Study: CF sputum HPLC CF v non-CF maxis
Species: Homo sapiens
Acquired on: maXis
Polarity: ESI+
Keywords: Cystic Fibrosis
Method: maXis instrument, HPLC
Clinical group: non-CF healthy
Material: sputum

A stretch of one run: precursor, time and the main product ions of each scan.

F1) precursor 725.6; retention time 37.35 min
<peaks>
79.1   4;
147.0   14;
227.0   4;
337.3   8;
353.1   4;
542.5   73;
543.5   24;
544.5   4;
583.5   6;
584.5   5;
666.5   100;
667.5   42;
668.5   12;
725.6   65
</peaks>

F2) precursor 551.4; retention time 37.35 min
<peaks>
99.1   2;
107.1   2;
116.0   2;
121.1   2;
159.0   3;
184.1   3;
198.1   2;
227.0   2;
270.2   2;
293.2   2;
313.3   2;
439.0   2;
551.4   100;
551.6   8
</peaks>

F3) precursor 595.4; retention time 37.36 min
<peaks>
104.1   11;
105.1   4;
159.0   4;
184.1   3;
219.2   3;
227.0   3;
254.3   3;
375.2   4;
383.3   4;
491.3   3;
592.6   2;
595.2   3;
595.4   100;
595.5   3
</peaks>

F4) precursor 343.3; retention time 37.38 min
<peaks>
61.5   7;
86.1   8;
106.1   10;
111.1   7;
125.0   10;
184.1   100;
186.1   8;
240.2   8;
256.3   13;
257.3   11;
264.3   84;
265.3   21;
296.3   11;
341.3   47
</peaks>

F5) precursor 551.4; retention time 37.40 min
<peaks>
65.8   4;
71.0   4;
104.1   8;
151.2   4;
163.1   4;
184.1   8;
208.0   6;
209.1   8;
211.0   4;
227.0   6;
281.9   4;
447.3   4;
551.4   100;
551.6   14
</peaks>

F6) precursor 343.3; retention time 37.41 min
<peaks>
96.1   6;
100.1   6;
125.0   13;
184.1   99;
185.1   18;
240.2   11;
241.2   10;
264.3   100;
265.3   15;
266.3   7;
297.0   6;
336.3   7;
341.3   43;
341.3   6
</peaks>

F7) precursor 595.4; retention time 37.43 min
<peaks>
104.1   6;
134.1   4;
163.2   3;
227.0   2;
252.9   3;
257.1   3;
289.1   3;
327.2   3;
474.3   3;
593.4   4;
593.5   2;
595.4   100
</peaks>

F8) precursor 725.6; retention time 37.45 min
<peaks>
147.0   6;
227.0   4;
542.5   52;
543.5   20;
544.5   4;
666.5   100;
667.5   39;
668.5   9;
725.6   53
</peaks>

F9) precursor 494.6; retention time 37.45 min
<peaks>
159.0   2;
173.7   1;
215.1   2;
227.0   4;
242.3   2;
282.3   1;
297.3   1;
312.1   2;
392.1   2;
445.7   2;
450.5   2;
494.6   100;
494.7   2;
495.0   2
</peaks>

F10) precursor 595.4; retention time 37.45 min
<peaks>
104.1   4;
184.1   5;
201.0   4;
227.0   8;
228.0   4;
259.7   5;
283.3   4;
338.1   4;
359.2   4;
393.3   4;
452.4   4;
534.4   4;
592.4   4;
595.4   100
</peaks>

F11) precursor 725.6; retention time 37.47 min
<peaks>
45.3   4;
147.0   18;
159.0   4;
206.1   6;
227.0   5;
520.5   6;
542.5   83;
543.5   27;
544.5   5;
666.5   100;
667.5   49;
668.5   10;
669.5   4;
725.6   77
</peaks>

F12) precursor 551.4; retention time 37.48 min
<peaks>
104.1   10;
111.0   3;
131.2   3;
155.1   3;
184.1   14;
209.1   3;
227.0   3;
271.3   3;
281.0   3;
345.3   4;
346.3   4;
481.3   3;
551.4   100;
551.6   8
</peaks>
